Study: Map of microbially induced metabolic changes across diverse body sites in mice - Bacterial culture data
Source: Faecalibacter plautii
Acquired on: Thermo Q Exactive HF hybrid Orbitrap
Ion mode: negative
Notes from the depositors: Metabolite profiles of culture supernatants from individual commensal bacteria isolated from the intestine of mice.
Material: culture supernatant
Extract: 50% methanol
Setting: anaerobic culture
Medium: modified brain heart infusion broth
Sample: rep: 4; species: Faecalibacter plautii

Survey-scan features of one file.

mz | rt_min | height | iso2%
187.941 | 8.32 | 8.2e4 | -
102.948 | 8.32 | 7.7e4 | -
164.835 | 8.32 | 7.3e4 | -
315.079 | 8.32 | 6.8e4 | -
245.042 | 8.32 | 6.8e4 | -
128.877 | 8.32 | 6.8e4 | -
341.181 | 8.32 | 6.5e4 | -
290.134 | 8.32 | 6.3e4 | -
245.970 | 8.32 | 6.2e4 | -
373.171 | 8.32 | 5.2e4 | -
514.249 | 8.32 | 5.0e4 | -
188.103 | 8.32 | 3.9e4 | -
236.014 | 8.32 | 3.8e4 | -
165.018 | 8.32 | 3.2e4 | -
147.042 | 8.32 | 3.0e4 | -
232.931 | 8.32 | 2.9e4 | -
362.874 | 8.32 | 2.5e4 | -
371.192 | 8.32 | 2.3e4 | -
259.129 | 8.32 | 1.9e4 | -
500.234 | 8.32 | 1.8e4 | -
445.192 | 8.32 | 1.7e4 | -
359.192 | 8.32 | 1.5e4 | -
230.006 | 8.32 | 1.5e4 | -
299.135 | 8.32 | 1.4e4 | -
229.936 | 8.32 | 1.4e4 | -
470.223 | 8.32 | 1.4e4 | -
92.920 | 8.32 | 1.3e4 | -
645.307 | 8.32 | 1.3e4 | -
433.192 | 8.32 | 1.2e4 | -
361.171 | 8.32 | 1.2e4 | -
349.865 | 8.32 | 1.1e4 | -
130.874 | 8.32 | 1.1e4 | -
335.144 | 8.32 | 1.1e4 | -
251.988 | 8.32 | 1.1e4 | -
177.022 | 8.32 | 1.0e4 | -
543.276 | 8.34 | 1.0e5 | -
685.315 | 8.34 | 9.4e4 | -
475.202 | 8.34 | 8.6e4 | -
360.140 | 8.34 | 6.3e4 | -
502.213 | 8.34 | 3.5e4 | -
716.344 | 8.34 | 3.3e4 | -
242.113 | 8.34 | 3.2e4 | -
489.200 | 8.34 | 2.8e4 | -
428.213 | 8.34 | 2.5e4 | -
380.228 | 8.34 | 2.4e4 | -
501.229 | 8.34 | 1.8e4 | -
295.092 | 8.34 | 1.5e4 | -
384.096 | 8.34 | 1.3e4 | -
663.299 | 8.34 | 1.2e4 | -
365.155 | 8.34 | 1.2e4 | -
244.986 | 8.34 | 1.2e4 | -
317.145 | 8.35 | 4.5e4 | -
216.098 | 8.35 | 4.5e4 | -
431.176 | 8.35 | 3.9e4 | -
304.150 | 8.35 | 2.8e4 | -
213.048 | 8.35 | 2.2e4 | -
229.082 | 8.35 | 2.1e4 | -
287.135 | 8.35 | 2.0e4 | -
272.124 | 8.35 | 1.1e4 | -
546.732 | 8.36 | 6.8e4 | -
387.187 | 8.36 | 5.1e4 | -
604.245 | 8.36 | 4.6e4 | -
457.192 | 8.36 | 1.3e4 | -
174.087 | 8.38 | 7.8e4 | -
304.032 | 8.38 | 7.0e4 | -
613.263 | 8.38 | 5.0e4 | -
131.082 | 8.38 | 4.2e4 | -
628.307 | 8.38 | 3.8e4 | -
306.093 | 8.38 | 3.5e4 | -
157.011 | 8.38 | 3.4e4 | -
573.250 | 8.38 | 3.0e4 | -
288.119 | 8.38 | 2.3e4 | -
572.266 | 8.38 | 1.9e4 | -
252.145 | 8.38 | 1.6e4 | -
335.132 | 8.38 | 1.2e4 | -
355.172 | 8.38 | 1.1e4 | -
243.058 | 8.39 | 8.5e4 | -
618.260 | 8.39 | 7.4e4 | -
503.159 | 8.39 | 4.1e4 | -
540.276 | 8.39 | 1.4e4 | -
463.265 | 8.39 | 1.3e4 | -
113.008 | 8.39 | 1.2e4 | -
346.054 | 8.39 | 1.1e4 | -
499.250 | 8.40 | 9.7e4 | -
566.748 | 8.40 | 3.6e4 | -
478.676 | 8.40 | 2.3e4 | -
187.006 | 8.40 | 2.1e4 | -
310.101 | 8.40 | 1.2e4 | -
302.134 | 8.40 | 1.1e4 | -
511.212 | 8.40 | 1.1e4 | -
586.282 | 8.41 | 7.0e4 | -
660.308 | 8.41 | 5.0e4 | -
456.208 | 8.41 | 2.3e4 | -
314.095 | 8.41 | 1.7e4 | -
519.239 | 8.41 | 1.3e4 | -
371.264 | 8.41 | 1.2e4 | -
461.187 | 8.43 | 5.3e4 | -
171.006 | 8.43 | 2.6e4 | -
318.129 | 8.43 | 2.4e4 | -
746.352 | 8.44 | 8.5e4 | -
332.145 | 8.44 | 7.4e4 | -
301.129 | 8.44 | 4.2e4 | -
676.303 | 8.44 | 2.7e4 | -
296.085 | 8.44 | 1.4e4 | -
358.171 | 8.44 | 1.0e4 | -
203.066 | 8.45 | 1.1e5 | -
210.087 | 8.45 | 9.1e4 | -
366.213 | 8.45 | 9.0e4 | -
403.181 | 8.45 | 4.9e4 | -
503.159 | 8.45 | 3.9e4 | -
464.122 | 8.46 | 5.9e4 | -
260.087 | 8.46 | 5.3e4 | -
722.297 | 8.46 | 4.2e4 | -
365.194 | 8.46 | 4.1e4 | -
432.184 | 8.46 | 4.0e4 | -
435.234 | 8.46 | 1.8e4 | -
306.075 | 8.46 | 1.4e4 | -
306.129 | 8.46 | 1.4e4 | -
385.255 | 8.46 | 1.4e4 | -
299.135 | 8.46 | 1.0e4 | -
161.056 | 8.48 | 1.1e5 | -
274.103 | 8.48 | 7.3e4 | -
276.119 | 8.48 | 5.0e4 | -
285.101 | 8.48 | 2.9e4 | -
320.171 | 8.48 | 2.6e4 | -
433.192 | 8.48 | 2.5e4 | -
357.249 | 8.48 | 2.5e4 | -
487.213 | 8.48 | 1.7e4 | -
186.076 | 8.48 | 1.2e4 | -
465.244 | 8.48 | 1.1e4 | -
547.224 | 8.49 | 7.3e4 | -
338.182 | 8.49 | 6.2e4 | -
346.124 | 8.49 | 5.3e4 | -
460.203 | 8.49 | 3.2e4 | -
544.224 | 8.49 | 2.9e4 | -
526.249 | 8.49 | 2.2e4 | -
414.197 | 8.49 | 1.1e4 | -
324.166 | 8.50 | 6.3e4 | -
368.192 | 8.50 | 2.8e4 | -
373.207 | 8.50 | 2.1e4 | -
367.070 | 8.50 | 1.8e4 | -
691.232 | 8.50 | 1.7e4 | -
587.266 | 8.50 | 1.7e4 | -
543.240 | 8.50 | 1.4e4 | -
431.179 | 8.50 | 1.2e4 | -
88.040 | 8.51 | 9.9e4 | -
311.036 | 8.51 | 6.1e4 | -
354.177 | 8.51 | 5.4e4 | -
262.103 | 8.51 | 3.9e4 | -
185.056 | 8.51 | 2.8e4 | -
341.145 | 8.51 | 2.5e4 | -
352.197 | 8.51 | 2.3e4 | -
200.017 | 8.51 | 2.0e4 | -
132.867 | 8.51 | 1.8e4 | -
273.119 | 8.51 | 1.6e4 | -
343.208 | 8.51 | 1.0e4 | -
286.187 | 8.53 | 9.3e4 | -
218.077 | 8.53 | 6.9e4 | -
396.187 | 8.53 | 5.4e4 | -
433.156 | 8.53 | 2.9e4 | -
188.067 | 8.53 | 2.9e4 | -
304.113 | 8.53 | 2.3e4 | -
292.114 | 8.53 | 2.3e4 | -
259.103 | 8.53 | 2.1e4 | -
329.218 | 8.53 | 1.5e4 | -
115.003 | 8.53 | 1.3e4 | -
329.145 | 8.53 | 1.2e4 | -
257.124 | 8.54 | 7.2e4 | 11
559.234 | 8.54 | 6.0e4 | -
171.910 | 8.54 | 3.8e4 | -
404.129 | 8.54 | 2.2e4 | -
429.197 | 8.54 | 2.1e4 | -
594.250 | 8.54 | 2.1e4 | -
453.208 | 8.54 | 1.9e4 | -
332.108 | 8.54 | 1.9e4 | -
523.322 | 8.54 | 1.8e4 | -
711.217 | 8.54 | 1.4e4 | -
315.202 | 8.54 | 1.2e4 | -
290.098 | 8.55 | 3.7e4 | -
543.687 | 8.55 | 3.5e4 | -
78.959 | 8.55 | 3.0e4 | -
238.993 | 8.55 | 2.8e4 | -
147.029 | 8.55 | 2.6e4 | -
345.140 | 8.55 | 1.3e4 | -
196.901 | 8.55 | 1.2e4 | -
222.048 | 8.57 | 6.5e4 | -
191.986 | 8.57 | 3.3e4 | -
215.066 | 8.57 | 3.1e4 | -
155.059 | 8.57 | 3.0e4 | -
236.022 | 8.57 | 2.6e4 | -
93.045 | 8.57 | 2.6e4 | -
309.004 | 8.57 | 2.3e4 | -
331.124 | 8.57 | 1.7e4 | -
381.187 | 8.57 | 1.7e4 | -
281.026 | 8.57 | 1.3e4 | -
388.146 | 8.57 | 1.1e4 | -
423.161 | 8.58 | 7.1e4 | -
253.986 | 8.58 | 6.4e4 | -
395.203 | 8.58 | 6.4e4 | -
420.233 | 8.58 | 3.1e4 | -
